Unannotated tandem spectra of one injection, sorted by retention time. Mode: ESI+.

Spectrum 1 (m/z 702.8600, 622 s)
strong (>30%): 90.977 158.964 226.952
medium (5-30%): 362.926
weak (<5%): 128.018 327.066 353.001 386.691 560.971 573.526 615.831

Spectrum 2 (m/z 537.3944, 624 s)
strong (>30%): 537.395
medium (5-30%): 282.280
weak (<5%): 111.111 258.866 279.138

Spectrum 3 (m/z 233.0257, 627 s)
strong (>30%): 87.977 104.008
medium (5-30%): 105.004 147.015 186.827
weak (<5%): 138.131

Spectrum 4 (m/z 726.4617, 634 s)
strong (>30%): 685.437
medium (5-30%): 91.911 167.832 180.043 501.411 546.199 686.438
weak (<5%): 63.093

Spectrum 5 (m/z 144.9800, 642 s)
strong (>30%): 121.966
medium (5-30%): 62.930 103.956 144.982

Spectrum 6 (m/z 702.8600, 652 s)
strong (>30%): 90.977 158.964 226.952
medium (5-30%): 362.928
weak (<5%): 112.891 351.135 356.911 468.924 595.695 614.426

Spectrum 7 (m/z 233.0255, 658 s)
strong (>30%): 87.977 104.008 147.014
medium (5-30%): 105.003 163.039 163.914 186.100 224.982
weak (<5%): 56.004 75.036

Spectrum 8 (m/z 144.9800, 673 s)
strong (>30%): 121.966
medium (5-30%): 62.929 103.956 144.982

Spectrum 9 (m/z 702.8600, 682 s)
strong (>30%): 90.977 158.964 226.952
medium (5-30%): 182.994 362.928 671.548 697.461
weak (<5%): 341.347

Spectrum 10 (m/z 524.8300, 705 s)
strong (>30%): 184.889 252.876 320.862
medium (5-30%): 64.978 90.977 223.812
weak (<5%): 430.456

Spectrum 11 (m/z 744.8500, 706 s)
strong (>30%): 64.978 200.952
medium (5-30%): 90.977 336.927
weak (<5%): 158.964 226.952 404.916

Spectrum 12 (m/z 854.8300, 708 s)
strong (>30%): 174.953 200.952 310.928
medium (5-30%): 64.978 90.977 158.964 226.952 242.940 378.915 446.898
weak (<5%): 174.149 298.100 400.753 648.034 782.587

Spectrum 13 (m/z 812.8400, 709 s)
strong (>30%): 64.978 200.952
medium (5-30%): 90.977 91.913 158.964 226.951 336.927 530.578
weak (<5%): 61.020 103.024 168.035 201.771 212.871 683.273 756.266

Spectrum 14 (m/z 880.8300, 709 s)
strong (>30%): 64.978 200.952
medium (5-30%): 90.977 91.913 138.935 139.146 336.926 379.347 395.113 756.157 834.287

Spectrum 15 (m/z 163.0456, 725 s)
strong (>30%): 84.960 100.024 139.982 140.030 140.973 163.046
medium (5-30%): 80.945 82.014 113.964 116.966 118.035 121.957 131.974
weak (<5%): 72.937 80.931 121.063 122.020 123.041 138.034

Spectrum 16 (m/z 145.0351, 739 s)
strong (>30%): 84.960 121.966 122.019
medium (5-30%): 62.929 97.008 102.970
weak (<5%): 103.956 104.009 120.981 126.955 145.035

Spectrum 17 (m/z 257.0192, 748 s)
strong (>30%): 111.089
medium (5-30%): 77.949 82.934 84.960 189.032 220.864 239.798

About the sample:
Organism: Rattus norvegicus
MS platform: Q Exactive
Study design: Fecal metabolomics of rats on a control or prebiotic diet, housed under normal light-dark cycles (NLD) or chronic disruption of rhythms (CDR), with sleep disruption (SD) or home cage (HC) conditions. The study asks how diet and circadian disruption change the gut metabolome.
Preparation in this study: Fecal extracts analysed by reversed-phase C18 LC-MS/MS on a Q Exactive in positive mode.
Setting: chronic disruption of rhythms
Material: feces
Treatment: prebiotic diet
Study: ONR Primary - Rat - fecal
Tags: ONR, Stool, metabolomics, sleep, GNPS
Repository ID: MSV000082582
